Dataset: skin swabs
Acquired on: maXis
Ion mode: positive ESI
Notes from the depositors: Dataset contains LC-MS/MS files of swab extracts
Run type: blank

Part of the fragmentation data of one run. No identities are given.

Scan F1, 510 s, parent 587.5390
80.934 [82]; 80.948 [86]; 207.100 [69]; 212.994 [77]; 215.983 [85]; 250.851 [62]; 286.884 [83]; 290.202 [61]; 322.962 [65]; 336.814 [84]; 399.896 [63]; 421.109 [76]; 549.160 [75]; 585.434 [100]

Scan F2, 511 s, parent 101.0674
100.109 [13]; 101.069 [100]; 101.124 [4]; 101.188 [5]

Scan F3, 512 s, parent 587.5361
129.096 [90]; 164.072 [99]; 190.898 [86]; 194.089 [74]; 223.202 [69]; 352.131 [89]; 381.815 [81]; 386.801 [100]; 403.759 [95]; 411.403 [88]; 421.767 [69]; 509.770 [79]; 527.396 [70]; 544.898 [99]

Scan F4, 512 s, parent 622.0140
164.959 [66]; 178.080 [45]; 195.123 [49]; 255.117 [47]; 255.229 [54]; 269.934 [45]; 274.939 [66]; 290.008 [50]; 370.883 [51]; 455.988 [78]; 490.928 [74]; 540.014 [100]; 564.630 [52]; 619.567 [96]

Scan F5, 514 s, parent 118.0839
117.101 [17]; 117.961 [11]; 118.087 [100]; 118.185 [6]

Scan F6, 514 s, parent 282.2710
83.082 [11]; 83.094 [10]; 97.066 [70]; 99.110 [27]; 165.166 [100]; 184.885 [42]; 229.163 [69]; 241.277 [34]; 263.237 [43]

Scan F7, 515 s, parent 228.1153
93.068 [100]; 141.932 [77]; 187.112 [36]; 200.969 [64]; 211.132 [52]; 212.107 [57]

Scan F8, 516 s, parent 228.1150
142.985 [61]; 148.091 [100]; 186.975 [62]; 210.151 [77]

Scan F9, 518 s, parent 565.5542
228.121 [9]; 228.144 [5]; 229.121 [4]; 281.294 [28]; 282.280 [100]; 283.289 [10]; 299.305 [12]; 299.356 [5]; 309.327 [17]; 310.309 [84]; 311.311 [19]; 327.331 [9]; 389.840 [4]; 563.448 [4]

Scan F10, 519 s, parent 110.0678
99.981 [5]; 110.071 [100]

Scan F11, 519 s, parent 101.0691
98.906 [6]; 101.069 [100]

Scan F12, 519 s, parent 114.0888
85.943 [27]; 96.088 [18]; 114.091 [100]

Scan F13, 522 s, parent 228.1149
97.102 [68]; 111.117 [86]; 141.934 [68]; 182.957 [100]; 204.973 [100]; 212.075 [42]

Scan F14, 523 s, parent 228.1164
141.951 [15]; 182.957 [25]; 223.988 [12]; 228.120 [100]

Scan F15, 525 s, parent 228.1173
97.098 [61]; 98.103 [38]; 153.957 [50]; 174.053 [54]; 182.961 [64]; 186.973 [44]; 200.973 [38]; 210.047 [41]; 211.127 [100]; 214.047 [58]; 223.985 [87]

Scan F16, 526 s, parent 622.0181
105.068 [10]; 139.042 [11]; 148.051 [11]; 228.116 [13]; 283.268 [9]; 289.924 [10]; 318.771 [10]; 339.300 [9]; 353.952 [14]; 375.967 [11]; 390.789 [10]; 415.981 [12]; 422.920 [11]; 622.025 [100]

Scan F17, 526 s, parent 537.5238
98.984 [23]; 121.008 [8]; 173.856 [7]; 228.110 [13]; 281.290 [32]; 282.277 [100]; 283.284 [23]; 299.304 [17]; 318.789 [8]; 319.783 [10]; 342.769 [7]; 489.827 [16]; 495.164 [7]; 507.836 [8]

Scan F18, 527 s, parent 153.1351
125.044 [20]; 135.052 [12]; 153.135 [100]

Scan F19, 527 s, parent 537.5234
98.982 [6]; 99.126 [5]; 228.117 [10]; 281.293 [32]; 282.277 [100]; 283.280 [23]; 299.304 [14]; 310.302 [7]; 318.795 [6]; 408.792 [5]; 471.786 [11]; 489.810 [14]; 499.381 [7]; 519.530 [7]

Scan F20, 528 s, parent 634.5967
146.111 [71]; 206.131 [63]; 228.118 [45]; 249.219 [48]; 261.942 [47]; 263.239 [55]; 265.023 [45]; 266.243 [57]; 284.260 [100]; 293.214 [44]; 299.268 [53]; 421.167 [56]; 441.324 [65]; 632.357 [66]

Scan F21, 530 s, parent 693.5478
117.094 [32]; 140.066 [27]; 190.899 [100]; 195.098 [17]; 239.991 [22]; 297.257 [17]; 313.195 [37]; 430.094 [27]; 449.338 [18]; 485.968 [18]; 499.382 [19]; 506.944 [18]; 610.772 [22]; 690.633 [39]

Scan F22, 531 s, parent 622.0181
194.119 [59]; 198.124 [83]; 226.979 [68]; 228.114 [97]; 236.232 [65]; 270.960 [100]; 272.967 [73]; 304.793 [56]; 336.947 [69]; 540.004 [95]; 558.010 [61]; 560.505 [57]; 605.596 [60]; 619.422 [56]

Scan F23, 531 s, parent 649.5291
113.074 [5]; 151.141 [7]; 188.114 [5]; 216.177 [4]; 266.250 [7]; 290.182 [7]; 368.239 [5]; 432.986 [7]; 530.966 [6]; 587.526 [5]; 634.633 [5]; 646.502 [8]; 647.569 [5]; 649.533 [100]

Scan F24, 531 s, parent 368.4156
206.062 [64]; 250.258 [34]; 267.016 [23]; 286.079 [100]; 349.898 [52]; 352.313 [97]; 366.375 [84]

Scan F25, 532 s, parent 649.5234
190.902 [88]; 254.185 [90]; 306.816 [83]; 310.314 [79]; 345.035 [60]; 409.321 [61]; 410.050 [65]; 496.328 [91]; 545.399 [63]; 552.697 [58]; 608.199 [86]; 621.420 [100]; 647.443 [64]; 647.553 [66]

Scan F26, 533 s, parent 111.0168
95.063 [40]; 97.009 [100]; 100.012 [42]; 111.020 [86]

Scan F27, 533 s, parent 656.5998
175.137 [45]; 224.242 [37]; 227.028 [41]; 228.113 [100]; 229.118 [44]; 242.245 [46]; 254.254 [42]; 287.266 [34]; 371.174 [36]; 453.993 [37]; 556.224 [37]; 612.863 [42]; 638.600 [40]; 638.632 [37]

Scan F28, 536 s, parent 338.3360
114.090 [18]; 165.162 [12]; 170.152 [12]; 184.893 [12]; 203.173 [11]; 213.164 [11]; 230.930 [17]; 233.234 [10]; 283.283 [13]; 321.335 [10]; 336.118 [13]; 336.301 [14]; 336.330 [13]; 338.341 [100]

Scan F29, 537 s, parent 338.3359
85.064 [13]; 125.129 [11]; 139.116 [12]; 141.155 [8]; 155.177 [4]; 170.152 [9]; 220.972 [14]; 268.261 [10]; 283.281 [8]; 292.175 [10]; 321.317 [4]; 322.318 [5]; 336.323 [10]; 338.341 [100]

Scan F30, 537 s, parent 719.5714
113.059 [18]; 151.077 [16]; 176.138 [14]; 217.912 [17]; 284.260 [17]; 331.235 [16]; 388.241 [15]; 389.246 [12]; 389.275 [12]; 467.296 [12]; 690.974 [11]; 716.109 [11]; 717.497 [13]; 719.578 [100]

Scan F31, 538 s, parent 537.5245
253.040 [6]; 274.800 [6]; 281.298 [17]; 282.280 [100]; 283.281 [24]; 299.303 [10]; 300.291 [5]; 339.042 [6]; 363.794 [7]; 364.799 [6]; 408.788 [13]; 471.796 [10]; 489.809 [12]; 504.097 [5]

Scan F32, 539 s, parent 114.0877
113.048 [29]; 113.108 [26]; 114.090 [100]; 114.207 [4]

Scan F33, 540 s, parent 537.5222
175.015 [12]; 273.791 [10]; 281.296 [35]; 282.278 [100]; 282.307 [17]; 283.283 [38]; 284.285 [13]; 299.303 [34]; 318.785 [12]; 336.805 [11]; 408.788 [26]; 453.770 [10]; 471.805 [15]; 489.804 [32]

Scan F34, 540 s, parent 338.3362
80.946 [13]; 173.090 [9]; 228.122 [14]; 243.014 [2]; 247.236 [10]; 256.888 [6]; 275.278 [12]; 281.258 [11]; 295.257 [8]; 321.316 [11]; 321.352 [10]; 323.253 [14]; 336.289 [4]; 338.341 [100]

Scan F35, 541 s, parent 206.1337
76.077 [3]; 102.048 [1]; 104.076 [2]; 147.056 [3]; 163.085 [5]; 165.099 [3]; 165.185 [2]; 188.128 [10]; 189.127 [4]; 194.990 [1]; 206.138 [100]

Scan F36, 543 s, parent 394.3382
135.098 [26]; 226.105 [34]; 228.119 [54]; 251.164 [31]; 309.129 [28]; 322.248 [100]; 323.252 [78]; 349.182 [26]

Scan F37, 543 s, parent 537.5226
281.296 [40]; 282.281 [100]; 283.280 [47]; 299.308 [31]; 365.788 [22]; 381.800 [29]; 408.792 [21]; 426.810 [36]; 453.781 [32]; 471.792 [27]; 489.801 [46]; 489.905 [21]; 494.807 [39]; 507.813 [21]

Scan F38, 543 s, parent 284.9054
113.059 [26]; 116.966 [24]; 202.853 [21]; 215.891 [19]; 228.118 [61]; 230.863 [55]; 238.994 [6]; 239.945 [17]; 240.041 [9]; 240.271 [14]; 243.886 [57]; 261.897 [100]; 265.220 [26]; 266.139 [32]

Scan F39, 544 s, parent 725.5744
173.118 [41]; 228.117 [100]; 269.186 [52]; 275.809 [43]; 297.132 [47]; 331.208 [40]; 350.891 [51]; 355.084 [50]; 555.136 [52]; 595.371 [57]; 670.963 [45]; 678.086 [57]; 691.280 [46]; 723.604 [64]

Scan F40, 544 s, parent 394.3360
228.120 [100]; 254.870 [21]; 279.194 [25]; 327.911 [20]; 346.128 [18]; 352.148 [20]; 379.388 [21]

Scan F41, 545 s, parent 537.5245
215.787 [13]; 228.795 [17]; 235.835 [11]; 281.299 [30]; 282.279 [100]; 283.283 [29]; 299.305 [35]; 300.296 [17]; 318.791 [19]; 336.804 [12]; 363.809 [11]; 408.787 [27]; 471.788 [14]; 489.808 [38]

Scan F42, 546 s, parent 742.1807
147.069 [21]; 149.048 [33]; 281.048 [60]; 282.053 [34]; 299.062 [100]; 341.013 [46]; 342.021 [22]; 355.071 [52]; 359.025 [32]; 415.037 [31]; 429.089 [51]; 503.109 [91]; 504.108 [38]; 505.110 [21]

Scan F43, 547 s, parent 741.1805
221.082 [49]; 239.096 [33]; 266.979 [20]; 281.047 [53]; 282.050 [26]; 295.111 [24]; 299.061 [100]; 301.063 [22]; 355.063 [29]; 359.029 [27]; 429.090 [51]; 430.091 [53]; 503.104 [86]; 504.106 [53]

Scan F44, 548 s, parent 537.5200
98.984 [12]; 281.297 [32]; 282.279 [100]; 283.280 [11]; 299.309 [11]; 300.310 [10]; 318.792 [18]; 363.790 [12]; 408.787 [11]; 426.799 [13]; 453.776 [17]; 471.800 [23]; 472.787 [11]; 489.804 [49]

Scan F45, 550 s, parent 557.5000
181.087 [7]; 190.908 [10]; 255.229 [10]; 257.242 [3]; 283.262 [100]; 284.271 [31]; 341.182 [5]; 347.312 [16]; 371.116 [8]; 404.858 [11]; 473.975 [10]; 555.436 [12]

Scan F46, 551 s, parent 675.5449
228.124 [6]; 270.988 [3]; 287.086 [4]; 332.915 [4]; 335.022 [4]; 399.149 [3]; 419.368 [4]; 442.322 [4]; 447.334 [3]; 618.385 [4]; 660.623 [4]; 673.551 [5]; 673.635 [6]; 675.552 [100]

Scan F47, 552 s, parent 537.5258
98.981 [26]; 228.120 [51]; 246.804 [28]; 281.294 [39]; 282.280 [100]; 290.799 [26]; 299.301 [26]; 363.786 [57]; 408.806 [45]; 453.801 [32]; 471.789 [56]; 489.800 [59]; 491.806 [27]; 512.820 [33]

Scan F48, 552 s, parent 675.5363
165.092 [61]; 180.862 [41]; 188.994 [80]; 239.239 [36]; 269.245 [53]; 298.264 [39]; 354.935 [39]; 398.393 [47]; 424.209 [41]; 424.509 [100]; 506.715 [56]; 591.983 [53]; 629.825 [54]; 673.517 [36]

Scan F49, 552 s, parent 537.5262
274.801 [33]; 282.273 [100]; 282.304 [18]; 283.288 [32]; 299.300 [35]; 310.044 [15]; 363.790 [98]; 408.786 [17]; 414.446 [16]; 453.785 [23]; 471.791 [22]; 489.808 [28]; 512.819 [16]; 537.534 [63]

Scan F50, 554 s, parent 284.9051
113.132 [56]; 198.869 [44]; 202.864 [46]; 215.900 [57]; 217.881 [39]; 227.883 [36]; 228.125 [88]; 240.087 [47]; 241.884 [45]; 243.887 [58]; 261.895 [100]; 263.887 [33]; 267.166 [34]; 281.896 [32]

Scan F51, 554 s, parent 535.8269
172.860 [18]; 281.304 [15]; 282.277 [100]; 318.798 [28]; 319.796 [15]; 336.803 [15]; 363.788 [20]; 408.790 [33]; 426.800 [26]; 453.785 [26]; 471.796 [22]; 487.803 [31]; 489.803 [85]; 512.824 [13]

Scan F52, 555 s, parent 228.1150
129.968 [52]; 138.959 [43]; 141.937 [81]; 171.133 [58]; 193.153 [86]; 210.070 [44]; 211.123 [100]

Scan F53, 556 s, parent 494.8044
216.799 [40]; 218.867 [37]; 226.102 [44]; 228.117 [78]; 291.795 [37]; 309.808 [39]; 336.808 [48]; 363.789 [53]; 428.829 [39]; 453.789 [60]; 460.874 [39]; 471.785 [100]; 487.811 [50]; 489.808 [90]

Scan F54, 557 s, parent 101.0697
101.071 [100]

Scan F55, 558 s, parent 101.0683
100.075 [20]; 100.507 [4]; 101.070 [100]

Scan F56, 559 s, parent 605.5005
98.982 [4]; 123.056 [1]; 165.069 [2]; 228.116 [2]; 229.124 [2]; 239.225 [1]; 485.988 [1]; 550.643 [1]; 565.072 [1]; 566.590 [1]; 585.268 [2]; 602.397 [1]; 603.474 [2]; 605.509 [100]

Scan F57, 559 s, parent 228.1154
117.981 [9]; 145.954 [10]; 147.113 [10]; 169.929 [10]; 181.972 [8]; 186.068 [20]; 186.095 [11]; 186.178 [6]; 186.957 [9]; 200.969 [14]; 206.938 [9]; 211.053 [9]; 214.098 [7]; 228.117 [100]

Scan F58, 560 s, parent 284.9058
124.091 [29]; 126.972 [28]; 204.862 [22]; 215.895 [25]; 217.880 [30]; 220.860 [32]; 224.101 [34]; 228.123 [53]; 230.864 [30]; 233.899 [61]; 243.884 [100]; 245.881 [51]; 261.088 [25]; 263.896 [36]

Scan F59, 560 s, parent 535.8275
228.120 [21]; 247.812 [24]; 262.859 [19]; 282.275 [100]; 282.310 [33]; 299.329 [19]; 316.801 [31]; 318.790 [66]; 318.915 [20]; 408.782 [47]; 469.795 [20]; 471.798 [51]; 489.809 [92]; 494.805 [21]

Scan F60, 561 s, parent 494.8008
218.868 [30]; 243.802 [25]; 270.806 [26]; 290.795 [35]; 291.081 [32]; 318.791 [63]; 319.780 [25]; 363.796 [29]; 387.997 [29]; 408.789 [34]; 426.797 [27]; 454.819 [25]; 465.795 [27]; 489.800 [100]

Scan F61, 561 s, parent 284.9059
141.122 [27]; 192.141 [27]; 202.866 [40]; 215.884 [30]; 220.868 [44]; 228.123 [100]; 230.866 [67]; 243.887 [49]; 243.944 [31]; 244.894 [34]; 256.916 [32]; 261.897 [80]; 283.278 [26]; 284.910 [31]

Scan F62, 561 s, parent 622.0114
80.947 [100]; 195.002 [59]; 269.934 [82]; 271.956 [65]; 331.910 [84]; 373.934 [74]; 381.013 [86]; 393.974 [82]; 435.703 [58]; 475.998 [60]; 519.071 [63]; 558.002 [69]; 597.909 [63]; 619.415 [78]

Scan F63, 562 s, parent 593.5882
138.900 [14]; 188.123 [10]; 215.110 [10]; 228.115 [14]; 264.276 [14]; 282.281 [19]; 292.295 [10]; 309.326 [34]; 310.310 [100]; 311.314 [15]; 327.335 [29]; 388.114 [12]; 576.576 [48]; 577.562 [10]

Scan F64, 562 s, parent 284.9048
80.948 [31]; 98.098 [26]; 103.076 [31]; 126.085 [22]; 164.104 [30]; 174.864 [26]; 192.160 [27]; 210.012 [23]; 215.887 [42]; 243.881 [87]; 243.915 [30]; 251.909 [36]; 261.896 [100]; 284.908 [32]

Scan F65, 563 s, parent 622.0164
189.945 [57]; 190.903 [64]; 228.120 [60]; 229.915 [54]; 290.948 [100]; 307.253 [59]; 349.970 [59]; 351.944 [56]; 455.215 [69]; 540.015 [79]; 553.390 [78]; 559.506 [59]; 602.595 [66]; 603.571 [54]

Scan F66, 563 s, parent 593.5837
255.231 [5]; 282.052 [7]; 309.327 [19]; 310.310 [100]; 311.309 [17]; 312.316 [5]; 313.317 [4]; 321.243 [5]; 327.335 [17]; 328.338 [17]; 355.069 [7]; 513.941 [6]; 576.561 [7]; 591.534 [9]

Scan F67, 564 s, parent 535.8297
228.805 [35]; 273.802 [38]; 282.281 [100]; 299.304 [43]; 318.787 [79]; 319.804 [43]; 336.804 [44]; 361.803 [38]; 408.791 [52]; 453.793 [73]; 471.795 [67]; 472.787 [46]; 487.815 [52]; 489.810 [95]

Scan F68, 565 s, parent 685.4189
140.980 [19]; 233.175 [12]; 283.201 [13]; 376.169 [15]; 389.706 [16]; 469.404 [12]; 479.745 [14]; 481.197 [16]; 521.852 [13]; 596.979 [13]; 681.568 [67]; 682.569 [100]; 683.429 [13]; 683.566 [35]

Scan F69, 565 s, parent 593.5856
264.262 [5]; 309.326 [13]; 310.311 [100]; 311.317 [11]; 325.170 [4]; 327.337 [12]; 328.330 [5]; 352.998 [4]; 357.212 [5]; 374.085 [4]; 401.981 [4]; 426.842 [4]; 576.559 [4]; 591.510 [5]

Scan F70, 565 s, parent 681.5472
294.292 [20]; 327.081 [48]; 439.203 [29]; 495.270 [50]; 496.277 [30]; 497.282 [18]; 551.327 [27]; 607.387 [39]; 663.450 [100]; 665.475 [26]; 677.771 [25]; 678.648 [38]; 679.436 [23]; 679.641 [29]

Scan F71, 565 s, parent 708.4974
115.078 [10]; 233.031 [11]; 383.138 [16]; 384.137 [12]; 439.202 [48]; 440.245 [15]; 495.265 [61]; 496.275 [14]; 551.330 [83]; 607.387 [47]; 608.406 [15]; 663.449 [100]; 664.462 [49]; 687.472 [10]

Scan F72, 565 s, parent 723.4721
327.080 [7]; 383.144 [12]; 439.204 [20]; 440.203 [6]; 495.264 [51]; 496.276 [14]; 551.330 [30]; 552.335 [15]; 607.394 [26]; 663.388 [7]; 663.454 [100]; 664.459 [35]; 685.439 [49]; 686.445 [9]

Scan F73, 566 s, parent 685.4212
147.065 [14]; 243.113 [14]; 281.268 [18]; 320.333 [14]; 337.111 [17]; 445.920 [14]; 487.234 [16]; 503.401 [19]; 525.350 [20]; 636.921 [14]; 652.405 [15]; 681.574 [66]; 682.565 [100]; 683.613 [22]

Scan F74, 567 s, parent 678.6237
159.119 [22]; 190.902 [19]; 266.246 [37]; 280.263 [67]; 327.076 [27]; 440.415 [25]; 454.424 [21]; 495.267 [61]; 551.336 [23]; 576.365 [17]; 607.401 [35]; 663.451 [68]; 664.457 [46]; 676.764 [100]

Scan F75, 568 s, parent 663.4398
251.055 [14]; 262.248 [13]; 265.280 [12]; 327.078 [24]; 383.144 [66]; 439.201 [53]; 439.235 [16]; 440.212 [16]; 495.265 [79]; 496.269 [23]; 551.330 [100]; 552.333 [20]; 578.844 [14]; 607.391 [35]

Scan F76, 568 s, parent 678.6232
249.214 [18]; 255.229 [22]; 266.245 [31]; 280.265 [66]; 294.274 [16]; 440.411 [30]; 441.410 [17]; 454.420 [24]; 455.428 [18]; 607.389 [32]; 660.631 [36]; 663.448 [25]; 676.657 [20]; 676.764 [100]

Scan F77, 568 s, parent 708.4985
117.088 [21]; 227.197 [26]; 251.045 [19]; 327.079 [22]; 375.081 [21]; 384.147 [23]; 439.204 [37]; 495.265 [61]; 551.327 [100]; 607.392 [92]; 608.388 [41]; 663.447 [53]; 664.468 [27]; 690.651 [20]

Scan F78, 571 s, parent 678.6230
220.211 [21]; 228.121 [17]; 238.255 [24]; 266.246 [59]; 280.262 [70]; 281.269 [22]; 284.257 [19]; 285.264 [16]; 298.272 [17]; 440.416 [44]; 660.624 [39]; 661.640 [20]; 676.605 [16]; 676.771 [100]

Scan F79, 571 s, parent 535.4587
234.789 [40]; 274.798 [41]; 282.280 [81]; 289.786 [32]; 290.797 [33]; 318.787 [73]; 363.793 [87]; 379.801 [42]; 406.790 [32]; 408.791 [58]; 453.783 [32]; 471.802 [100]; 489.804 [99]; 495.813 [32]

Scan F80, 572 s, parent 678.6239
121.103 [26]; 263.239 [26]; 266.246 [100]; 267.254 [25]; 280.261 [81]; 284.256 [33]; 296.328 [26]; 395.400 [33]; 401.114 [27]; 454.418 [42]; 607.397 [29]; 660.627 [65]; 676.683 [55]; 676.766 [96]

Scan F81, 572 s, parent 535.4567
127.150 [19]; 229.800 [21]; 253.040 [22]; 274.803 [23]; 282.281 [66]; 318.792 [57]; 397.800 [22]; 408.784 [22]; 453.793 [25]; 469.806 [20]; 471.794 [66]; 487.803 [27]; 489.806 [100]; 494.811 [20]

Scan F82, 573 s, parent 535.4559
98.985 [32]; 282.277 [37]; 316.796 [24]; 318.789 [21]; 319.787 [22]; 363.788 [53]; 408.790 [42]; 426.799 [33]; 453.788 [51]; 469.802 [26]; 471.795 [79]; 487.806 [39]; 489.807 [100]; 512.825 [34]

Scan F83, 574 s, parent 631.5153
118.091 [8]; 144.062 [11]; 215.927 [9]; 228.116 [8]; 250.962 [7]; 283.271 [6]; 287.167 [10]; 448.381 [7]; 518.064 [7]; 567.849 [10]; 585.549 [6]; 610.924 [9]; 629.557 [15]; 631.520 [100]

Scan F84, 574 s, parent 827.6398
115.074 [48]; 270.241 [36]; 283.259 [100]; 284.265 [53]; 439.804 [45]; 440.224 [69]; 541.406 [37]; 563.379 [49]; 592.517 [40]; 599.523 [42]; 679.347 [54]; 788.545 [36]; 823.708 [85]; 824.932 [39]

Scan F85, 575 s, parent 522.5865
98.984 [12]; 141.158 [11]; 207.033 [12]; 223.063 [16]; 270.315 [53]; 271.314 [23]; 279.801 [10]; 297.333 [9]; 298.344 [100]; 299.362 [10]; 340.954 [11]; 390.865 [11]; 458.050 [9]; 484.970 [10]

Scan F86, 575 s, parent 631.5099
144.078 [65]; 173.120 [62]; 246.007 [57]; 255.231 [87]; 269.241 [61]; 277.220 [66]; 283.265 [100]; 335.266 [73]; 356.319 [64]; 361.040 [63]; 441.052 [62]; 470.045 [59]; 629.423 [62]; 629.543 [88]

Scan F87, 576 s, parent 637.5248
204.989 [68]; 216.086 [85]; 281.286 [65]; 336.194 [100]; 344.133 [79]; 374.206 [80]; 399.332 [81]; 403.923 [63]; 544.863 [65]; 570.969 [73]; 594.594 [65]; 634.723 [79]; 635.525 [61]; 635.720 [100]

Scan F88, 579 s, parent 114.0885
101.508 [13]; 114.092 [100]

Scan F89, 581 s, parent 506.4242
82.990 [20]; 85.102 [27]; 153.121 [28]; 183.208 [100]; 228.119 [20]; 253.263 [23]; 264.052 [18]; 265.193 [34]; 272.292 [25]; 282.277 [36]; 327.342 [19]; 406.323 [22]; 485.820 [23]; 490.477 [17]

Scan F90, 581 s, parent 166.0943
124.086 [100]; 125.083 [34]; 126.059 [16]; 139.982 [24]; 149.072 [19]

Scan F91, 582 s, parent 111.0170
88.004 [100]; 91.004 [71]; 92.903 [45]; 100.012 [69]
